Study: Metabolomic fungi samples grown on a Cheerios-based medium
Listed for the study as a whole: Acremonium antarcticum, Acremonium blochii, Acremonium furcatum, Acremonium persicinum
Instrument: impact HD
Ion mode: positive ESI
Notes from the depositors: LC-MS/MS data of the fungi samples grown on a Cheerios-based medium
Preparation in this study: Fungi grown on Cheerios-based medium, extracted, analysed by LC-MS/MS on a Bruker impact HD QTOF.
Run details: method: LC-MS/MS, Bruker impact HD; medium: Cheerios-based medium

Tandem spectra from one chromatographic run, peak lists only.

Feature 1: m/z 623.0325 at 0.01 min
(289.941,5.5)
(331.954,8.8)
(351.960,4.9)
(393.970,15.5)
(413.977,8.5)
(415.971,11.1)
(455.986,14.5)
(457.979,4.5)
(475.992,16.2)
(477.990,31.7)
(540.005,73.9)
(541.008,10.6)
(558.017,24.0)
(623.033,100.0)

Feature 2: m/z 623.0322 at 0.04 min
(289.944,6.8)
(331.956,9.0)
(351.962,7.5)
(393.969,21.3)
(413.976,10.0)
(415.971,8.1)
(455.986,18.4)
(457.981,5.7)
(475.995,14.4)
(477.990,28.8)
(540.005,88.5)
(541.006,12.7)
(558.017,28.7)
(623.032,100.0)

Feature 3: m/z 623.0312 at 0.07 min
(287.946,4.6)
(331.953,9.8)
(351.960,7.6)
(393.970,15.4)
(413.977,12.1)
(415.973,16.4)
(455.986,18.7)
(457.983,6.8)
(475.994,21.8)
(477.989,36.4)
(540.006,87.1)
(541.011,10.4)
(558.015,32.7)
(623.032,100.0)

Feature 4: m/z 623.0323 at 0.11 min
(289.944,6.1)
(331.952,11.1)
(351.960,8.2)
(393.972,14.9)
(413.975,9.7)
(415.971,11.7)
(455.988,18.4)
(475.994,18.8)
(477.990,29.4)
(478.988,4.7)
(540.006,79.6)
(541.006,8.9)
(558.017,22.4)
(623.033,100.0)

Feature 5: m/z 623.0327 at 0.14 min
(289.941,7.4)
(290.924,5.0)
(331.955,10.9)
(351.962,5.7)
(393.972,17.5)
(413.975,14.1)
(415.973,11.0)
(455.988,19.5)
(475.994,18.7)
(477.990,30.5)
(540.005,93.9)
(541.007,9.3)
(558.016,28.9)
(623.032,100.0)

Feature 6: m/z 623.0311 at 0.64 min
(289.942,5.3)
(291.940,5.3)
(331.955,7.9)
(393.971,19.7)
(413.979,13.3)
(415.973,11.5)
(455.985,15.0)
(457.983,5.5)
(475.993,21.1)
(477.988,34.1)
(540.006,90.3)
(541.008,10.2)
(558.014,28.2)
(623.033,100.0)

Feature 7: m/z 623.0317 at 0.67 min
(289.942,7.9)
(331.953,7.5)
(351.960,5.8)
(393.969,24.5)
(413.978,12.1)
(415.974,10.8)
(455.989,18.3)
(475.993,15.5)
(477.988,31.2)
(478.987,5.2)
(540.004,80.7)
(541.010,9.5)
(558.016,28.8)
(623.031,100.0)

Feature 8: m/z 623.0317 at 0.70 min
(289.943,5.1)
(331.951,7.5)
(351.961,6.0)
(353.953,4.4)
(393.969,14.9)
(413.974,9.2)
(415.971,13.8)
(455.985,12.9)
(475.993,20.0)
(477.989,35.9)
(540.005,82.2)
(541.011,8.5)
(558.015,22.6)
(623.033,100.0)

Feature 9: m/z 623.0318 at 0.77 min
(289.939,4.3)
(331.954,4.4)
(351.961,4.6)
(393.971,12.3)
(413.974,8.9)
(415.974,9.8)
(455.986,13.4)
(457.984,4.3)
(475.993,16.7)
(477.988,25.4)
(540.006,71.5)
(541.006,8.9)
(558.015,23.2)
(623.032,100.0)

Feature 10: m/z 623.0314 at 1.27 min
(289.943,6.2)
(331.951,8.8)
(351.959,5.5)
(393.971,19.2)
(413.979,8.9)
(415.972,11.0)
(455.989,16.3)
(457.983,6.0)
(475.993,17.4)
(477.989,29.8)
(540.006,85.1)
(541.010,12.0)
(558.016,26.6)
(623.033,100.0)

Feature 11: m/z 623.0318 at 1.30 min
(289.943,5.1)
(331.955,8.2)
(351.959,5.3)
(393.971,19.0)
(413.976,11.6)
(415.972,11.9)
(455.986,12.8)
(475.993,16.3)
(477.988,30.7)
(478.985,5.6)
(540.007,83.5)
(541.009,10.4)
(558.018,22.1)
(623.033,100.0)

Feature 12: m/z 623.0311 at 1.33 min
(289.943,4.7)
(331.953,7.3)
(351.959,7.4)
(393.970,14.2)
(413.977,12.1)
(415.970,13.7)
(455.988,18.2)
(457.987,5.6)
(475.992,15.1)
(477.988,31.6)
(540.005,78.6)
(541.009,9.5)
(558.018,25.8)
(623.032,100.0)

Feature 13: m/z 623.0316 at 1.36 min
(291.937,4.5)
(331.953,8.7)
(351.960,5.9)
(393.969,14.1)
(395.970,5.4)
(413.976,11.3)
(415.971,12.3)
(455.986,16.5)
(475.993,15.8)
(477.989,23.7)
(540.005,77.7)
(541.009,11.5)
(558.016,27.9)
(623.032,100.0)

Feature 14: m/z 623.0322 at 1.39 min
(289.944,6.4)
(331.955,8.0)
(351.958,5.8)
(393.971,18.0)
(413.977,11.2)
(415.971,10.9)
(455.985,15.7)
(457.982,6.3)
(475.993,19.3)
(477.990,30.6)
(540.006,82.0)
(541.012,7.9)
(558.017,31.7)
(623.032,100.0)

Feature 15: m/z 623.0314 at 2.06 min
(331.954,9.4)
(351.958,7.0)
(393.971,16.9)
(395.963,4.6)
(413.973,12.4)
(415.972,12.8)
(455.988,14.1)
(475.995,18.1)
(477.988,27.5)
(478.989,5.1)
(540.006,80.6)
(541.011,9.5)
(558.015,31.1)
(623.032,100.0)

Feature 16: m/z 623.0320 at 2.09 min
(289.942,5.4)
(331.952,9.4)
(351.959,7.9)
(393.971,20.5)
(413.974,10.1)
(415.974,12.3)
(455.986,14.8)
(457.985,6.6)
(475.991,18.5)
(477.989,31.7)
(540.006,84.2)
(541.009,8.8)
(558.017,26.6)
(623.032,100.0)

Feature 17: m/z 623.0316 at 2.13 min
(289.946,5.2)
(331.952,7.3)
(351.961,6.8)
(353.951,5.4)
(393.970,16.7)
(413.976,9.6)
(415.974,10.6)
(455.986,13.8)
(475.992,17.8)
(477.988,32.1)
(540.004,84.6)
(541.006,13.6)
(558.016,26.6)
(623.030,100.0)

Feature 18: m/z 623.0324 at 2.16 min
(289.943,3.8)
(331.954,8.6)
(351.956,7.7)
(393.969,12.9)
(413.976,11.3)
(415.973,7.8)
(455.986,12.2)
(475.994,18.9)
(477.989,23.4)
(540.005,76.5)
(541.003,7.6)
(558.017,24.0)
(559.018,4.2)
(623.032,100.0)

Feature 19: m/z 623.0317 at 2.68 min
(289.944,5.6)
(331.955,7.3)
(351.956,4.9)
(393.973,12.0)
(413.976,10.9)
(415.972,10.0)
(455.988,10.7)
(457.983,4.7)
(475.993,12.5)
(477.990,22.2)
(540.006,72.1)
(541.009,10.0)
(558.017,25.7)
(623.032,100.0)

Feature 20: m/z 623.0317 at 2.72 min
(290.926,3.7)
(331.954,8.4)
(351.961,5.5)
(393.970,13.8)
(413.976,8.6)
(415.973,10.4)
(455.989,10.9)
(457.979,6.6)
(475.994,14.9)
(477.990,27.0)
(540.008,74.9)
(541.010,9.6)
(558.018,23.9)
(623.032,100.0)

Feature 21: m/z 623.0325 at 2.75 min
(331.955,9.4)
(351.959,4.2)
(353.954,4.3)
(393.970,16.9)
(413.974,12.7)
(415.972,10.4)
(455.989,15.0)
(457.982,5.7)
(475.992,18.1)
(477.990,32.5)
(540.006,78.0)
(541.007,12.2)
(558.015,30.5)
(623.031,100.0)

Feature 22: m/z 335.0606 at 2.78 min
(121.064,28.7)
(123.043,13.7)
(147.045,29.8)
(165.056,15.2)
(193.049,100.0)
(211.060,38.9)
(212.022,20.1)
(221.028,54.0)
(230.036,38.5)
(239.035,17.4)
(249.007,31.9)
(267.017,50.6)
(285.028,72.6)
(303.039,49.5)

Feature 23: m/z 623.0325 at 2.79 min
(289.944,5.0)
(331.952,5.6)
(351.964,5.0)
(393.969,11.8)
(413.977,8.0)
(415.973,10.7)
(455.988,14.3)
(457.988,7.4)
(475.993,18.8)
(477.989,27.3)
(540.007,74.0)
(541.006,9.5)
(558.016,25.5)
(623.032,100.0)

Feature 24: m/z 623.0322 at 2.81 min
(156.011,6.5)
(331.955,9.9)
(351.960,8.8)
(393.969,18.5)
(413.977,11.4)
(415.973,9.8)
(455.988,19.0)
(457.980,7.4)
(475.992,17.5)
(477.991,33.1)
(540.006,88.9)
(541.007,11.1)
(558.015,27.1)
(623.031,100.0)

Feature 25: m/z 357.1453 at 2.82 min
(143.064,11.6)
(145.065,24.0)
(147.080,8.4)
(150.018,14.4)
(160.075,61.0)
(161.082,33.0)
(162.091,61.4)
(188.106,72.7)
(189.110,13.1)
(202.105,8.2)
(205.110,17.3)
(216.120,10.5)
(355.129,21.3)
(357.145,100.0)

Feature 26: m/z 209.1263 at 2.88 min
(79.054,4.6)
(91.054,34.1)
(95.048,8.5)
(105.044,3.9)
(105.067,5.7)
(109.063,9.2)
(119.049,100.0)
(119.084,4.3)
(123.043,21.7)
(129.030,4.0)
(137.060,46.4)
(147.043,74.6)
(165.054,97.1)
(193.049,72.9)

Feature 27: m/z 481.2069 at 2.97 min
(161.059,70.3)
(162.063,11.3)
(175.075,10.8)
(193.049,3.9)
(199.076,7.9)
(200.082,3.9)
(289.071,16.5)
(305.115,5.3)
(318.089,7.0)
(319.097,12.4)
(320.101,4.1)
(333.112,100.0)
(334.116,29.6)
(357.114,4.1)

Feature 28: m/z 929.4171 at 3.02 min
(299.164,7.8)
(323.127,5.6)
(341.138,4.3)
(345.133,5.4)
(383.185,7.8)
(393.169,6.3)
(411.181,49.8)
(412.184,12.5)
(429.191,100.0)
(430.195,25.8)
(431.198,4.0)
(447.202,21.1)
(448.205,4.9)
(465.213,14.2)

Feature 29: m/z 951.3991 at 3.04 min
(469.206,2.0)
(485.163,2.1)
(487.108,11.0)
(487.194,100.0)
(488.112,2.4)
(488.197,27.7)
(489.191,3.8)

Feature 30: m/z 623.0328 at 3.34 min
(289.943,4.9)
(331.953,5.6)
(351.962,6.3)
(393.969,17.4)
(413.977,11.7)
(415.971,11.7)
(455.990,16.4)
(457.984,4.9)
(475.993,17.7)
(477.989,42.5)
(540.007,86.2)
(541.013,8.9)
(558.017,32.8)
(623.033,100.0)
